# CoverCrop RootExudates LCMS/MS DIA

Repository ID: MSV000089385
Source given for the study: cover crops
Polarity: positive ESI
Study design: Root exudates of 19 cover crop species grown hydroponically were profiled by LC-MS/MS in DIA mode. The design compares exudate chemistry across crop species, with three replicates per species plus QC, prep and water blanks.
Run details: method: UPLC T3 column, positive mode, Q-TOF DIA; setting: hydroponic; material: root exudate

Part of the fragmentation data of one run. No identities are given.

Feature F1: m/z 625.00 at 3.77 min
86.0967;18
91.0543;20
104.1072;34
115.0541;24
120.0813;16
130.0654;48
132.0812;26
149.0237;17
159.0914;46
167.0626;13
170.0609;18
184.0739;70
185.0723;30
227.0815;20
255.0660;12
271.0612;33
287.0556;100
288.0597;16
443.2978;34
451.2153;26
477.2325;12
484.2313;25

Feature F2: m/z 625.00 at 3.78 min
86.0970;28
91.0547;32
104.1072;43
115.0540;39
120.0812;27
130.0650;75
132.0812;44
146.0607;19
149.0237;27
159.0917;79
167.0620;22
170.0605;26
184.0740;100
185.0722;44
188.0714;20
227.0813;29
271.0611;62
287.0560;80
437.2351;44
443.2977;68
451.2147;59
484.2326;37

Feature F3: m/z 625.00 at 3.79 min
86.0968;30
91.0545;31
104.1074;34
115.0544;39
120.0807;25
130.0653;84
132.0805;47
142.0673;20
159.0915;83
167.0623;23
170.0602;28
184.0741;80
185.0721;46
191.0712;20
227.0826;35
271.0614;63
287.0557;38
437.2355;100
438.2385;20
443.2974;68
451.2148;76
493.2998;23

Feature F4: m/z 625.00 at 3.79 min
86.0967;13
91.0543;14
104.1071;14
115.0541;21
120.0809;11
130.0651;43
132.0809;25
146.0602;10
159.0914;45
167.0616;13
170.0602;16
184.0741;32
185.0721;25
227.0818;17
245.0931;10
271.0609;28
287.0559;10
437.2356;100
438.2393;20
443.2979;32
451.2151;45
493.2986;15

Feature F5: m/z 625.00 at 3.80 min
86.0967;7
91.0547;8
104.1074;8
115.0543;15
117.0591;7
130.0653;34
132.0810;20
142.0655;8
159.0916;36
167.0620;10
170.0607;14
184.0746;18
185.0718;19
188.0714;8
227.0820;14
245.0926;8
271.0608;17
437.2359;100
438.2390;19
443.2975;19
451.2153;28
493.2988;8

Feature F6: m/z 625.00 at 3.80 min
91.0541;6
115.0544;14
117.0590;7
130.0652;31
132.0810;19
133.0865;7
142.0663;9
146.0606;6
159.0917;34
167.0615;10
170.0608;13
184.0748;14
185.0718;18
188.0715;8
227.0819;13
245.0927;7
271.0609;17
437.2359;100
438.2395;20
443.2980;18
451.2153;17
453.2105;6

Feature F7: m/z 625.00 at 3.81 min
115.0545;12
117.0592;7
118.0650;5
130.0651;29
132.0809;18
133.0860;6
142.0666;9
146.0603;6
159.0916;32
167.0613;9
170.0604;12
184.0749;12
185.0716;17
188.0712;7
227.0816;12
245.0927;6
271.0604;22
437.2357;100
438.2393;19
443.2978;22
451.2149;13
453.2105;6

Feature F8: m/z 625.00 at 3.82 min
115.0543;10
117.0590;5
118.0653;4
130.0652;23
132.0807;15
133.0858;6
142.0661;7
146.0608;5
159.0918;26
167.0612;7
170.0607;10
184.0750;10
185.0715;13
188.0708;6
227.0819;10
245.0923;5
271.0608;23
437.2358;100
438.2394;19
443.2977;20
451.2148;11
453.2101;6

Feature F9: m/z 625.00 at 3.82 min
91.0543;4
115.0544;7
117.0593;3
130.0648;16
132.0807;9
133.0863;5
142.0662;4
159.0916;17
167.0618;5
170.0605;6
184.0748;8
185.0719;9
188.0711;4
227.0821;7
245.0923;3
271.0608;18
437.2359;100
437.4476;4
438.2394;19
443.2978;13
451.2149;9
453.2100;6

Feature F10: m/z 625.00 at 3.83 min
91.0542;3
115.0543;5
130.0645;10
132.0807;5
133.0861;5
159.0915;9
170.0604;3
184.0744;6
185.0718;5
191.0710;4
227.0819;4
271.0610;12
437.2360;100
437.4476;4
438.2394;19
439.2417;4
443.2981;7
451.2151;9
453.2106;6

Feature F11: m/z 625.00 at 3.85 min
89.0600;4
91.0546;4
133.0861;7
166.1229;3
184.0737;4
191.0708;6
415.2539;3
437.2355;100
438.2403;18
439.2467;4
451.2149;11
453.2099;10

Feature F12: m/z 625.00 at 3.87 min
84.0448;3
86.0967;3
91.0544;7
104.1071;4
120.0812;5
128.0525;6
130.0506;3
133.0872;5
145.0760;5
147.0454;4
166.1228;7
184.0740;7
287.0564;7
360.0540;3
360.2643;5
378.2757;7
437.2361;100
437.4477;3
438.2393;19
439.2419;4
451.2152;12
453.2100;7

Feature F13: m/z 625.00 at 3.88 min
77.0387;8
84.0446;13
91.0545;19
100.1124;9
104.1072;10
115.0542;9
120.0811;16
128.0519;18
130.0519;16
145.0759;18
148.0748;13
166.1226;33
184.0738;19
265.1906;9
287.0559;25
293.1458;8
360.2642;20
378.2752;26
437.2358;100
438.2397;21
451.2144;13
507.3153;8

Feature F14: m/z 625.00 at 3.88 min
77.0390;19
84.0449;41
86.0968;19
91.0545;47
100.1125;24
104.1073;20
120.0811;38
128.0524;44
130.0518;46
145.0759;42
148.0754;38
166.1227;100
184.0740;38
192.1021;26
265.1915;21
287.0556;56
293.1471;25
360.2640;34
378.2750;48
437.2354;66
447.1836;20
507.3151;22

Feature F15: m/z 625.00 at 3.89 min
77.0389;21
84.0448;43
91.0543;61
100.1120;23
104.1072;21
120.0812;39
128.0518;52
130.0517;46
145.0759;46
148.0752;41
166.1229;100
184.0738;39
192.1021;42
265.1913;25
287.0553;61
293.1461;28
337.1372;22
378.2751;32
392.1716;24
437.2343;24
447.1833;29
507.3137;30

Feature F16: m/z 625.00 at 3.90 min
77.0391;30
84.0448;43
86.0968;30
91.0544;88
100.1127;30
104.1073;28
115.0542;30
120.0809;53
128.0529;77
130.0514;46
145.0763;68
148.0749;66
150.0909;32
166.1229;100
184.0735;54
192.1022;76
265.1916;41
287.0555;97
293.1463;29
392.1710;39
447.1844;53
507.3148;50

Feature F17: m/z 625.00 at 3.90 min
77.0391;25
86.0965;22
91.0543;80
104.1073;26
115.0543;29
120.0809;42
128.0525;62
145.0761;59
148.0755;54
150.0913;28
165.0690;22
166.1227;46
184.0742;51
192.1023;77
199.0750;24
265.1911;34
287.0555;100
317.0681;25
392.1714;36
447.1840;51
507.3149;52
521.2569;24

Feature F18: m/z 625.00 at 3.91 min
91.0543;72
104.1074;22
115.0537;24
120.0815;36
128.0517;40
145.0759;40
148.0751;48
149.0839;22
150.0910;29
184.0737;41
192.1023;78
199.0751;25
253.0502;20
265.1909;29
269.0817;24
287.0554;100
317.0695;26
392.1715;38
447.1834;43
507.3152;60
521.2566;22
603.1329;24

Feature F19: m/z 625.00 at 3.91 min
91.0545;57
104.1074;23
115.0542;23
120.0811;32
128.0507;23
145.0755;25
148.0751;55
149.0839;24
150.0911;28
184.0739;40
192.1023;70
253.0508;21
265.1915;33
269.0817;26
287.0556;100
317.0706;28
392.1710;33
447.1842;38
507.3153;78
508.3188;21
521.2571;23
603.1326;30

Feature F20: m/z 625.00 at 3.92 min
91.0544;69
104.1072;23
108.0809;23
120.0812;32
128.0549;27
145.0764;23
148.0755;81
149.0834;24
150.0911;30
165.0701;24
184.0737;43
192.1023;81
265.1918;52
269.0822;26
287.0555;90
317.0693;47
392.1711;39
447.1835;38
507.3157;100
508.3172;24
521.2567;26
603.1324;29

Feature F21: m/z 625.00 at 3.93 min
91.0545;86
104.1078;24
108.0812;22
115.0543;25
120.0812;34
148.0758;100
149.0836;26
150.0918;26
165.0699;28
166.0799;21
184.0744;46
192.1026;67
247.1810;23
253.0510;24
265.1920;65
287.0558;64
317.0675;63
392.1715;38
395.2150;32
447.1848;45
507.3155;85
521.2571;25

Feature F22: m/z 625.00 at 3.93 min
85.0292;18
91.0545;100
104.1071;19
115.0543;23
120.0812;27
148.0757;79
165.0699;31
166.0774;21
184.0739;38
184.1335;18
192.1024;42
247.1811;20
253.0506;20
265.1917;54
287.0558;33
317.0671;52
392.1716;33
395.2154;43
447.1842;69
507.3154;64
521.2585;25
619.4157;25

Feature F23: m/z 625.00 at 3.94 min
91.0545;92
104.1071;18
115.0540;19
120.0814;23
148.0757;52
165.0699;30
166.0792;22
184.0737;36
192.1026;20
216.0667;21
253.0512;21
265.1918;32
287.0558;20
292.1192;19
317.0670;34
392.1718;30
395.2149;48
447.1842;100
448.1883;19
507.3156;55
521.2570;25
619.4158;36

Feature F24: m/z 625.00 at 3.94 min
85.0293;19
91.0545;69
104.1074;20
115.0545;19
120.0813;23
148.0753;26
165.0703;22
166.0806;18
184.0738;38
184.1331;20
216.0665;33
253.0511;25
265.1913;16
292.1190;38
317.0665;17
392.1720;27
395.2156;45
447.1839;100
448.1880;19
507.3155;60
521.2570;32
619.4166;44

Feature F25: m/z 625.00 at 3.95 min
85.0291;34
91.0544;64
100.1125;30
104.1075;38
109.1013;29
115.0541;25
120.0814;29
170.1177;34
184.0740;66
184.1337;38
216.0665;51
253.0504;38
292.1183;76
347.1677;23
392.1722;30
395.2160;47
447.1842;92
484.2319;24
507.3163;100
508.3179;23
521.2573;59
619.4160;54

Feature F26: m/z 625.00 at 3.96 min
85.0290;39
91.0544;42
100.1124;34
102.0553;20
104.1073;42
109.1015;27
115.0541;18
120.0813;25
170.1175;30
184.0737;71
184.1335;44
216.0659;31
253.0502;29
270.2068;21
292.1184;65
395.2148;29
447.1832;36
484.2305;34
507.3151;100
508.3180;23
521.2571;52
619.4166;39

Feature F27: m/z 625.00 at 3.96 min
85.0288;28
86.0966;15
91.0543;26
100.1123;21
102.0549;14
104.1071;35
109.1013;14
120.0811;19
170.1174;16
184.0734;58
184.1337;34
253.0500;26
255.0648;15
292.1182;27
333.1891;17
395.2151;20
484.2307;31
495.2427;15
507.3153;100
508.3174;25
521.2571;34
619.4154;31

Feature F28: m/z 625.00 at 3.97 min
85.0289;21
86.0966;12
91.0545;22
100.1125;19
104.1070;25
115.0546;12
120.0816;15
184.0734;40
184.1338;25
253.0504;25
255.0658;15
292.1196;11
333.1887;15
347.1684;14
395.2144;18
431.0920;13
484.2313;19
495.2430;14
507.3158;100
508.3180;26
521.2578;16
619.4150;29

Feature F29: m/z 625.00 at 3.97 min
85.0294;11
91.0546;21
100.1125;12
104.1074;16
115.0541;12
118.0656;11
120.0810;15
184.0734;28
184.1332;14
253.0506;26
255.0654;13
333.1889;14
347.1671;14
395.2146;23
419.1892;11
431.0906;16
491.1641;12
495.2417;17
505.2087;14
507.3155;100
508.3174;24
619.4146;24

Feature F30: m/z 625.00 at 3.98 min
91.0543;21
104.1073;12
115.0550;12
120.0811;14
177.0331;10
184.0739;22
191.0777;11
243.0671;10
253.0507;23
255.0658;13
333.1890;15
347.1680;21
395.2149;28
419.1889;13
431.0916;18
481.2608;18
491.1646;21
495.2424;24
505.2086;20
507.3156;100
508.3185;25
619.4160;21

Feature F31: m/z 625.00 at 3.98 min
91.0545;24
104.1072;13
120.0810;17
184.0738;20
191.0766;15
241.0506;13
253.0510;20
255.0655;14
333.1885;20
347.1679;27
395.2151;32
419.1881;18
429.1640;13
431.0919;22
481.2621;55
482.2672;13
491.1637;35
495.2411;37
505.2093;19
507.3158;100
508.3179;25
619.4158;20

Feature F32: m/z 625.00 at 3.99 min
91.0543;17
115.0539;10
120.0813;13
184.0737;14
191.0788;15
241.0511;10
253.0505;10
255.0663;10
321.0954;11
333.1887;19
347.1678;17
395.2152;26
419.1888;16
429.1635;12
431.0918;14
481.2618;100
482.2657;22
491.1638;35
495.2410;38
507.3149;60
508.3176;14
619.4150;13

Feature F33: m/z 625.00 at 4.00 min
91.0543;9
115.0545;6
120.0809;7
184.0738;8
191.0784;9
241.0503;6
253.0511;6
255.0650;7
321.0959;6
333.1885;12
395.2154;12
419.1887;8
429.1634;8
431.0919;7
481.2621;100
482.2658;21
491.1642;23
495.2415;22
497.2366;8
507.3157;32
508.3190;8
619.4159;8

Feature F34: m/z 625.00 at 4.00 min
91.0543;7
118.0658;5
120.0813;4
133.0649;5
161.0605;5
184.0730;5
191.0784;6
241.0513;5
255.0663;5
321.0952;4
333.1884;6
395.2146;6
429.1638;6
431.0916;5
481.2620;100
482.2661;21
491.1638;15
495.2415;15
497.2371;7
507.3150;30
508.3181;7
619.4153;7

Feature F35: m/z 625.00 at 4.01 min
91.0543;6
115.0543;4
120.0811;3
133.0646;4
161.0601;4
184.0737;4
191.0791;4
241.0503;4
253.0504;4
255.0651;4
269.0799;3
429.1653;5
431.0907;3
481.2622;100
482.2660;21
483.2677;4
491.1637;11
495.2414;11
497.2370;8
507.3158;29
508.3182;7
619.4153;6

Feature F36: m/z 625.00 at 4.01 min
91.0545;5
133.0890;3
161.0601;4
181.0652;3
184.0735;4
191.0787;3
199.0759;3
241.0503;3
253.0506;4
255.0655;5
269.0798;3
429.1653;4
481.2623;100
481.4845;3
482.2660;21
483.2676;4
491.1643;9
495.2415;10
497.2363;8
507.3156;24
508.3189;6
619.4149;6

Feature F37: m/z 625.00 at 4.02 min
91.0543;4
161.0603;4
181.0656;4
184.0741;3
199.0761;4
227.0715;3
253.0503;5
255.0658;5
481.2623;100
481.4843;4
482.2661;21
483.2669;4
491.1643;8
495.2416;9
497.2366;8
507.3157;18
508.3189;4
619.4147;6

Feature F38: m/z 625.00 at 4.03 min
91.0544;4
133.0649;3
161.0601;4
181.0652;3
184.0730;4
191.0792;3
199.0761;4
247.1807;4
253.0499;5
255.0653;5
269.0806;3
481.2619;100
481.4840;3
482.2656;20
483.2677;4
491.1642;7
495.2415;9
497.2361;8
507.3151;16
508.3184;4
619.4143;6

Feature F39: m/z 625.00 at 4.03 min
91.0547;3
120.0814;3
133.0761;3
161.0608;4
184.0742;4
199.0762;4
247.1808;5
253.0512;4
255.0662;3
265.1911;4
269.0814;4
481.2626;100
481.4846;4
482.2664;21
483.2681;4
491.1649;6
495.2417;8
497.2376;8
507.3161;14
508.3191;4
619.4156;6

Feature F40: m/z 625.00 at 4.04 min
89.0599;3
133.0758;8
161.0604;4
269.0807;4
287.0555;5
321.0951;3
459.2809;3
481.2631;100
482.2662;20
491.1642;6
495.2417;7
497.2366;10
507.3149;7
619.4155;4

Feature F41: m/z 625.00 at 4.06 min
91.0544;4
161.0600;4
184.0741;4
191.0810;5
241.0503;8
243.0653;4
268.0610;7
280.0613;4
287.0556;23
314.0493;4
417.0756;8
429.1641;5
431.0912;9
471.0905;5
481.2626;100
482.2662;21
491.1643;12
495.2420;14
497.2374;8
507.3156;17
508.3176;4
619.4158;4

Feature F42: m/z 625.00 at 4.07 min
91.0546;10
184.0739;9
191.0802;8
199.0764;8
241.0500;14
243.0651;11
268.0612;11
271.0963;9
287.0553;67
288.0582;10
336.2257;8
417.0758;14
431.0917;27
471.0907;17
481.2624;100
482.2664;21
491.1647;16
495.2418;18
497.2375;8
507.3157;45
508.3185;11
619.4153;11

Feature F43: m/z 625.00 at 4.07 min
91.0543;12
184.0739;13
199.0761;16
241.0505;12
243.0659;12
268.0609;8
271.0962;9
287.0554;100
288.0592;16
324.2181;9
336.2274;16
341.2442;12
417.0757;10
431.0910;26
471.0899;28
481.2623;45
482.2660;9
491.1650;9
495.2415;9
507.3155;47
508.3185;11
619.4150;15

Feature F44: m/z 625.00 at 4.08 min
91.0545;12
104.1074;6
114.0916;6
120.0817;8
137.0240;10
152.0632;6
181.0657;7
184.0738;13
199.0758;20
241.0510;6
243.0669;7
287.0557;100
288.0591;15
324.2182;9
336.2270;24
341.2445;13
431.0910;14
471.0904;30
472.0950;6
481.2612;11
507.3156;24
619.4153;13

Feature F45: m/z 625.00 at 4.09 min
83.0861;5
91.0544;11
104.1074;6
107.0502;6
114.0918;7
120.0813;7
137.0243;10
181.0660;7
184.0738;12
199.0759;19
287.0555;100
288.0589;16
324.2180;7
336.2272;31
341.2443;8
372.2176;7
431.0912;6
471.0903;32
472.0944;6
507.3156;9
565.2837;6
619.4146;11

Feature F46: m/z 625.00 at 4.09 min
91.0544;11
104.1072;5
115.0549;4
118.0658;5
120.0817;7
121.0290;5
137.0239;7
153.0189;5
181.0659;4
184.0740;11
199.0762;12
200.0736;4
287.0555;100
288.0588;16
293.1446;4
336.2275;21
360.2650;5
372.2174;7
471.0908;31
472.0941;6
565.2844;6
619.4150;8

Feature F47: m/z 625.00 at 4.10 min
91.0544;7
104.1074;3
118.0657;4
120.0813;4
121.0293;4
153.0190;5
165.0188;3
184.0740;8
199.0757;4
287.0555;100
287.2267;3
288.0594;16
293.1467;3
336.2274;8
360.2640;3
372.2172;6
374.0702;3
471.0905;31
472.0939;7
565.2849;4
619.4156;4

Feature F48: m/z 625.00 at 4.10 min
91.0545;6
120.0814;3
121.0287;3
153.0186;5
165.0183;4
184.0736;6
287.0555;100
287.2270;4
288.0591;16
372.2176;4
374.0698;4
471.0902;31
472.0942;7
619.4154;3

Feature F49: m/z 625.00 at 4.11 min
91.0546;5
120.0812;3
121.0291;4
153.0188;5
165.0187;4
184.0737;5
265.0418;3
282.0772;4
287.0558;100
287.2274;4
288.0593;16
374.0704;5
471.0910;30
472.0949;6
475.3262;3
619.4154;5

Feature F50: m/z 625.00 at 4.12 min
91.0546;6
120.0814;4
121.0292;4
153.0186;5
165.0183;4
184.0738;6
265.0417;5
282.0774;6
287.0555;100
287.2273;3
288.0594;16
374.0705;7
471.0909;29
472.0946;6
475.3261;8
565.2843;5
619.4160;11
620.4188;3

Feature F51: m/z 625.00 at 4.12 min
91.0546;9
104.1076;5
115.0548;6
120.0813;8
121.0290;6
153.0188;5
161.0612;5
184.0743;11
255.0665;5
265.0415;9
282.0772;11
287.0551;100
288.0584;16
308.2227;5
374.0697;14
471.0904;28
472.0946;6
475.3261;21
494.2840;6
565.2842;10
619.4159;19
620.4187;6

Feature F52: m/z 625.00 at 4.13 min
86.0971;10
91.0547;18
104.1071;12
105.0706;10
115.0540;13
120.0813;18
161.0603;13
184.0737;21
255.0658;14
265.0417;22
282.0775;25
287.0540;100
288.0578;15
308.2221;11
328.0723;10
374.0701;33
471.0905;25
475.3263;55
476.3293;13
565.2839;28
566.2956;11
619.4151;28

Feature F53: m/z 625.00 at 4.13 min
91.0546;27
104.1076;22
115.0540;20
120.0812;27
128.0623;16
161.0606;21
184.0739;42
255.0658;25
265.0412;42
269.0718;16
282.0772;48
287.0507;81
302.0494;19
308.2228;18
328.0709;17
374.0699;62
475.3260;100
476.3283;24
565.2843;52
566.2944;18
606.3842;16
619.4139;23

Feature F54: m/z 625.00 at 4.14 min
91.0548;21
104.1075;16
115.0544;15
120.0812;19
128.0623;12
161.0608;13
184.0740;28
253.0512;14
255.0663;19
265.0414;46
267.0521;12
269.0701;14
282.0772;54
287.0433;47
302.0488;19
328.0713;18
374.0699;67
375.0729;14
475.3262;100
476.3296;22
565.2842;31
606.3839;13

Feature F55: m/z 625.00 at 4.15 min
91.0545;13
120.0811;14
184.0734;20
241.0498;13
253.0512;13
255.0650;13
265.0413;49
267.0524;14
268.0603;13
269.0692;14
282.0770;53
283.0804;11
284.0923;12
287.0400;42
302.0488;23
328.0707;20
374.0701;73
375.0735;14
453.3443;12
475.3263;100
476.3291;25
565.2840;11

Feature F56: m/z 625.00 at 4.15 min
91.0547;12
120.0813;12
184.0742;16
241.0499;15
243.0670;11
253.0514;12
265.0414;49
267.0533;12
268.0614;14
269.0698;16
282.0772;55
284.0920;12
287.0396;39
302.0492;23
308.2224;11
328.0714;21
374.0705;73
375.0734;13
445.0353;12
453.3447;13
475.3266;100
476.3293;25

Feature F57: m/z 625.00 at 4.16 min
91.0544;14
115.0547;12
120.0815;13
184.0742;18
241.0493;16
253.0524;14
265.0413;45
267.0529;12
268.0607;15
269.0695;12
282.0772;48
287.0406;37
302.0491;19
308.2216;19
328.0701;19
374.0700;65
375.0735;12
445.0352;11
453.3439;12
475.3267;100
476.3293;26
539.2674;13

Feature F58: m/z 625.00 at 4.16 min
91.0544;26
104.1077;17
115.0551;25
120.0808;20
121.0296;20
128.0623;18
184.0740;31
241.0503;17
253.0517;15
265.0415;39
268.0610;18
282.0763;45
287.0424;37
290.2116;24
302.0495;17
308.2225;50
374.0703;61
411.1990;16
475.3258;100
476.3294;22
525.2874;46
539.2685;33

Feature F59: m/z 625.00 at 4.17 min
86.0961;11
91.0548;19
104.1072;14
115.0544;20
120.0813;17
121.0297;13
123.0809;11
128.0625;12
184.0738;25
265.0406;11
282.0762;15
287.0495;19
290.2117;20
308.2221;39
374.0696;21
411.1985;16
430.1506;12
475.3257;34
525.2883;100
526.2912;23
539.2682;38
541.2650;11

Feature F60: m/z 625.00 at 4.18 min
91.0545;9
104.1074;6
105.0701;5
115.0544;8
120.0813;7
128.0630;5
133.0880;6
184.0734;11
255.0663;5
279.0962;5
287.0546;6
290.2116;6
308.2227;13
411.2003;8
430.1498;6
475.3263;5
525.2890;100
526.2932;23
539.2679;23
540.2700;5
541.2641;9
584.3192;5

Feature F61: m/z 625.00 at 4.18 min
86.0969;3
91.0549;5
104.1077;4
115.0545;5
120.0814;5
133.0871;6
151.0408;4
184.0741;7
278.1045;4
279.0984;3
287.0551;4
308.2229;5
411.1984;3
430.1507;7
525.2886;100
526.2924;22
527.2944;4
539.2679;15
540.2704;3
541.2626;9

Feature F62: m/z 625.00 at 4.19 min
91.0546;4
104.1076;3
115.0546;3
120.0813;4
133.0871;6
151.0403;4
184.0741;6
278.1033;4
430.1502;7
503.3061;4
525.2889;100
525.5208;3
526.2924;23
527.2938;4
539.2681;11
541.2632;9

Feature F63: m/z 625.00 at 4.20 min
91.0544;3
133.0870;6
184.0737;4
377.2158;3
382.2590;4
391.1942;3
430.1508;4
503.2100;4
503.3069;3
525.2888;100
525.5206;3
526.2925;23
527.2942;5
539.2678;10
541.2627;9
